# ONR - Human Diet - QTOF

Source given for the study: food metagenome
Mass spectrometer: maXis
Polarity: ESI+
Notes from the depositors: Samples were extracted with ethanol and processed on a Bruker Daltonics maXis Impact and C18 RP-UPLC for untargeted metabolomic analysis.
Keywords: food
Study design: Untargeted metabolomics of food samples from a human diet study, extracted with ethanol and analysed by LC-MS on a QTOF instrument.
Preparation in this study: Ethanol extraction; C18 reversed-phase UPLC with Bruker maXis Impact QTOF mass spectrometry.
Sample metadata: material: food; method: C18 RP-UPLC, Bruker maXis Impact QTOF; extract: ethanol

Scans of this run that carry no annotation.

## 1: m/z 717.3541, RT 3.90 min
147.044, 100
493.131, 94
494.132, 27
309.099, 13
291.087, 12
148.049, 10
495.130, 10
471.150, 9
331.080, 8
347.090, 5
622.019, 5
165.055, 5
292.092, 5
717.360, 4

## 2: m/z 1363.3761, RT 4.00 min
207.065, 100
369.118, 23
208.067, 14
465.107, 6
303.050, 6
175.038, 5
737.227, 4
738.236, 4
209.069, 3

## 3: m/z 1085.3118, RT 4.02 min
861.241, 100
1085.310, 44
862.249, 43
207.067, 17
863.256, 10
369.117, 8
147.045, 7
351.102, 5
535.142, 4
864.261, 4
370.121, 3

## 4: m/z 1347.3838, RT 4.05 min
207.065, 100
369.119, 19
208.069, 10
287.056, 5
737.229, 4
370.121, 4
449.105, 3
175.039, 3

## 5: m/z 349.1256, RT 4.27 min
144.044, 100
349.129, 31
128.017, 17
271.053, 17
153.999, 16
145.048, 12
172.004, 10
140.014, 10
170.026, 9
247.931, 8
158.027, 7
311.950, 6
288.983, 6
214.013, 6

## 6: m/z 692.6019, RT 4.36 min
207.065, 100
177.055, 66
163.037, 17
261.028, 14
178.058, 11
175.038, 10
602.018, 10
147.044, 10
622.026, 9
127.039, 9
208.069, 8
219.019, 7
135.005, 7
339.110, 6

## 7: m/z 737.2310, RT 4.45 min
207.065, 100
644.012, 34
175.038, 30
351.105, 12
208.069, 8
622.027, 7
177.056, 5
423.708, 5
645.018, 4
115.037, 4

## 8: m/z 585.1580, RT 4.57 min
177.054, 100
361.088, 94
207.063, 45
199.039, 43
175.039, 17
362.094, 11
558.006, 10
391.096, 10
178.057, 10
208.070, 9
321.100, 8
229.048, 8
167.030, 7
339.114, 7

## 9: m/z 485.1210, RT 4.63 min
177.054, 100
207.066, 57
145.028, 54
175.039, 47
178.058, 24
317.052, 22
263.024, 19
425.071, 19
281.035, 16
407.067, 16
147.045, 15
299.042, 10
119.047, 10
277.035, 7

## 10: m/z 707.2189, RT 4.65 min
207.065, 100
177.054, 47
208.068, 15
175.040, 12
351.109, 8
178.057, 8
369.119, 8
644.013, 6
339.106, 6
145.028, 5
127.036, 5
147.042, 3

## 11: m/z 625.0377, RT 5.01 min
622.029, 100
623.032, 17
540.006, 11
477.989, 4
558.016, 3

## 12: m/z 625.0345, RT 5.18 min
622.029, 100
623.032, 17
540.007, 11
477.989, 4
558.017, 3
